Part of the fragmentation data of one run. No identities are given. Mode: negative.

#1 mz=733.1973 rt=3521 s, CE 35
mz 545.215 intens 9; mz 587.159 intens 5; mz 670.188 intens 4; mz 688.606 intens 18; mz 689.228 intens 100; mz 694.281 intens 6; mz 714.507 intens 6; mz 715.228 intens 5

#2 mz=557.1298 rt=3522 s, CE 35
mz 513.107 intens 100; mz 535.032 intens 5

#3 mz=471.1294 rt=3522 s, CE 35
mz 145.060 intens 6; mz 163.005 intens 73; mz 164.094 intens 32; mz 307.130 intens 100; mz 308.164 intens 80; mz 325.167 intens 56; mz 326.216 intens 56; mz 427.283 intens 21; mz 428.320 intens 34

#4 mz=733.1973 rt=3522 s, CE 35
mz 237.228 intens 18; mz 327.362 intens 50; mz 330.014 intens 55; mz 360.332 intens 29; mz 399.312 intens 19; mz 420.420 intens 17; mz 457.479 intens 17; mz 507.000 intens 17; mz 545.473 intens 58; mz 557.444 intens 21; mz 558.848 intens 31; mz 560.834 intens 47; mz 563.254 intens 94; mz 564.328 intens 16; mz 571.012 intens 20; mz 594.359 intens 64; mz 599.309 intens 55; mz 600.625 intens 16; mz 601.699 intens 23; mz 604.041 intens 29; mz 607.138 intens 20; mz 632.536 intens 18; mz 644.354 intens 19; mz 648.244 intens 25; mz 654.161 intens 34; mz 670.454 intens 17; mz 672.536 intens 18; mz 673.367 intens 21; mz 689.395 intens 87; mz 690.422 intens 98; mz 691.827 intens 17; mz 701.258 intens 32; mz 701.871 intens 27; mz 711.838 intens 100; mz 716.371 intens 42; mz 725.071 intens 87

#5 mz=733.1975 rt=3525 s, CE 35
mz 545.314 intens 5; mz 563.178 intens 12; mz 688.323 intens 7; mz 689.177 intens 100; mz 714.425 intens 4; mz 715.263 intens 5

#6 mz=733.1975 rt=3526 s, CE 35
mz 333.110 intens 11; mz 355.395 intens 10; mz 467.138 intens 6; mz 483.025 intens 6; mz 515.205 intens 14; mz 530.699 intens 8; mz 545.255 intens 28; mz 547.202 intens 19; mz 558.417 intens 8; mz 563.040 intens 14; mz 572.315 intens 9; mz 582.302 intens 19; mz 583.364 intens 10; mz 584.192 intens 7; mz 588.956 intens 17; mz 591.227 intens 12; mz 593.173 intens 14; mz 597.098 intens 7; mz 605.116 intens 17; mz 612.494 intens 7; mz 619.894 intens 32; mz 629.543 intens 14; mz 645.300 intens 21; mz 649.697 intens 10; mz 658.506 intens 8; mz 682.341 intens 25; mz 687.478 intens 13; mz 689.684 intens 100; mz 690.492 intens 46; mz 692.135 intens 7; mz 698.426 intens 8; mz 701.457 intens 8; mz 702.656 intens 22; mz 712.875 intens 6; mz 715.198 intens 28; mz 716.363 intens 23

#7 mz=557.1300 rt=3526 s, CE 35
mz 513.109 intens 100; mz 535.044 intens 5

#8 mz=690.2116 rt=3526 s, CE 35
mz 587.224 intens 100; mz 588.203 intens 14; mz 605.164 intens 4

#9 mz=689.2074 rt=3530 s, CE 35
mz 587.164 intens 100; mz 605.222 intens 5

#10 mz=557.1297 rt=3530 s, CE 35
mz 513.124 intens 100

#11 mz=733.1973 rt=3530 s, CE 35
mz 312.292 intens 13; mz 339.129 intens 11; mz 361.432 intens 25; mz 366.413 intens 15; mz 399.205 intens 11; mz 429.236 intens 8; mz 449.490 intens 29; mz 451.348 intens 8; mz 535.288 intens 8; mz 545.458 intens 10; mz 546.286 intens 13; mz 557.255 intens 28; mz 564.287 intens 22; mz 572.268 intens 30; mz 577.375 intens 11; mz 587.612 intens 15; mz 601.267 intens 20; mz 617.452 intens 14; mz 643.474 intens 14; mz 644.193 intens 19; mz 648.117 intens 11; mz 650.695 intens 8; mz 665.309 intens 37; mz 669.289 intens 12; mz 674.341 intens 21; mz 687.523 intens 20; mz 689.410 intens 37; mz 690.557 intens 14; mz 691.385 intens 11; mz 698.309 intens 17; mz 701.495 intens 18; mz 703.297 intens 8; mz 711.068 intens 13; mz 711.924 intens 17; mz 715.423 intens 100; mz 716.209 intens 67

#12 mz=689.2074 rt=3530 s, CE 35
mz 587.214 intens 100; mz 588.181 intens 27; mz 605.212 intens 5

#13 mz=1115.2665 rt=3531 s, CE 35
mz 1027.089 intens 100; mz 1070.918 intens 19

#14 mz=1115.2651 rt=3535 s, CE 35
mz 1027.188 intens 100; mz 1070.887 intens 14

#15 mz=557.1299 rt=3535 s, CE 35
mz 513.126 intens 100; mz 514.075 intens 34; mz 534.958 intens 5

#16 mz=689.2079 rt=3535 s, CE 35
mz 587.221 intens 100; mz 588.206 intens 22; mz 605.214 intens 5

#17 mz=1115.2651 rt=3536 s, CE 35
mz 1028.090 intens 100; mz 1071.538 intens 10; mz 1072.147 intens 18

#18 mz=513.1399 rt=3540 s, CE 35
mz 163.073 intens 49; mz 349.125 intens 100; mz 367.085 intens 25; mz 409.158 intens 4; mz 469.154 intens 37

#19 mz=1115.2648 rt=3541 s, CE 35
mz 1027.144 intens 100; mz 1071.107 intens 20

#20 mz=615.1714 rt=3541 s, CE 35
mz 307.070 intens 13; mz 325.156 intens 8; mz 349.228 intens 6; mz 425.218 intens 6; mz 427.235 intens 24; mz 451.152 intens 10; mz 469.132 intens 45; mz 471.126 intens 100; mz 509.250 intens 7; mz 513.078 intens 17; mz 553.165 intens 13; mz 571.302 intens 6

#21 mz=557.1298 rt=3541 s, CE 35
mz 513.210 intens 100; mz 514.159 intens 31; mz 535.362 intens 6

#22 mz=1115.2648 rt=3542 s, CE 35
mz 986.210 intens 4; mz 1027.483 intens 16; mz 1028.257 intens 100; mz 1071.780 intens 25; mz 1072.381 intens 6

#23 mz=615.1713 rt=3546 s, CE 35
mz 307.143 intens 8; mz 325.255 intens 5; mz 349.286 intens 4; mz 427.240 intens 17; mz 451.203 intens 7; mz 469.184 intens 29; mz 471.238 intens 100; mz 513.192 intens 16; mz 553.283 intens 10

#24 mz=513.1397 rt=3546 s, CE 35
mz 162.992 intens 44; mz 349.221 intens 100; mz 367.130 intens 26; mz 409.229 intens 6; mz 469.285 intens 40

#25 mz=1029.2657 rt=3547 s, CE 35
mz 985.169 intens 100

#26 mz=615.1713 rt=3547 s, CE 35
mz 307.180 intens 9; mz 308.188 intens 8; mz 325.139 intens 6; mz 427.172 intens 5; mz 428.278 intens 21; mz 452.214 intens 7; mz 469.179 intens 14; mz 470.153 intens 33; mz 471.400 intens 45; mz 472.164 intens 100; mz 510.173 intens 5; mz 513.140 intens 4; mz 514.279 intens 21; mz 554.199 intens 13; mz 572.122 intens 5

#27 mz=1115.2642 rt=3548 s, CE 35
mz 1028.097 intens 100; mz 1071.540 intens 11; mz 1072.222 intens 16

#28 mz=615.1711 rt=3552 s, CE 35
mz 307.093 intens 10; mz 325.090 intens 5; mz 349.134 intens 5; mz 427.278 intens 16; mz 451.191 intens 5; mz 469.103 intens 20; mz 471.190 intens 100; mz 513.119 intens 14; mz 553.168 intens 8

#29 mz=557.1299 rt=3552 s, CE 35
mz 513.117 intens 100

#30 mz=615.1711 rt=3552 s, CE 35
mz 307.153 intens 8; mz 308.227 intens 7; mz 427.213 intens 8; mz 428.315 intens 19; mz 451.088 intens 4; mz 452.239 intens 6; mz 469.198 intens 10; mz 470.303 intens 28; mz 471.336 intens 46; mz 472.153 intens 100; mz 513.279 intens 6; mz 514.136 intens 17; mz 554.258 intens 12

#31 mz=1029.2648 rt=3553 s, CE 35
mz 985.144 intens 100

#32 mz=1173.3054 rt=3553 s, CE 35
mz 1129.176 intens 100

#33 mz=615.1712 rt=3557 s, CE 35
mz 307.165 intens 10; mz 308.222 intens 8; mz 325.247 intens 5; mz 326.238 intens 4; mz 350.198 intens 4; mz 427.192 intens 10; mz 428.190 intens 16; mz 451.112 intens 5; mz 452.127 intens 7; mz 469.146 intens 15; mz 470.183 intens 22; mz 471.230 intens 56; mz 472.170 intens 100; mz 513.159 intens 7; mz 514.246 intens 16; mz 554.151 intens 14

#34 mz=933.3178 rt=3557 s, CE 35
mz 415.221 intens 7; mz 623.268 intens 4; mz 739.229 intens 6; mz 757.337 intens 100; mz 799.138 intens 59; mz 889.225 intens 9

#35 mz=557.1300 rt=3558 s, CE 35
mz 393.259 intens 4; mz 513.138 intens 100

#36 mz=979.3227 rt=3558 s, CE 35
mz 545.362 intens 78; mz 563.135 intens 68; mz 646.144 intens 23; mz 709.435 intens 100; mz 781.715 intens 76; mz 934.927 intens 18; mz 935.719 intens 36; mz 942.314 intens 26; mz 947.044 intens 86; mz 951.328 intens 39

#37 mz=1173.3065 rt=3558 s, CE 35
mz 1087.151 intens 4; mz 1129.188 intens 100

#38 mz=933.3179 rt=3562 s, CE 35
mz 397.237 intens 6; mz 415.239 intens 9; mz 623.157 intens 5; mz 739.328 intens 6; mz 757.205 intens 100; mz 771.294 intens 4; mz 799.136 intens 60; mz 889.305 intens 9

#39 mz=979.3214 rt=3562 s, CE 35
mz 545.319 intens 100; mz 563.092 intens 58; mz 587.305 intens 9; mz 605.224 intens 12; mz 625.141 intens 13; mz 674.076 intens 12; mz 709.708 intens 14; mz 765.651 intens 12; mz 781.159 intens 21; mz 817.428 intens 15; mz 833.145 intens 23; mz 859.163 intens 12; mz 891.214 intens 14; mz 903.192 intens 13; mz 961.194 intens 14

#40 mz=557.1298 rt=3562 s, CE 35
mz 513.158 intens 100

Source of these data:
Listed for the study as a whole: Petroselinum crispum, blank sample
MS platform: LTQ-FT (Thermo Fisher Scientific)
Sample: treatment: greenhouse grown; organism: Petroselinum crispum; tissue: shoot
Title: LC-MS analysis of parsley
Repository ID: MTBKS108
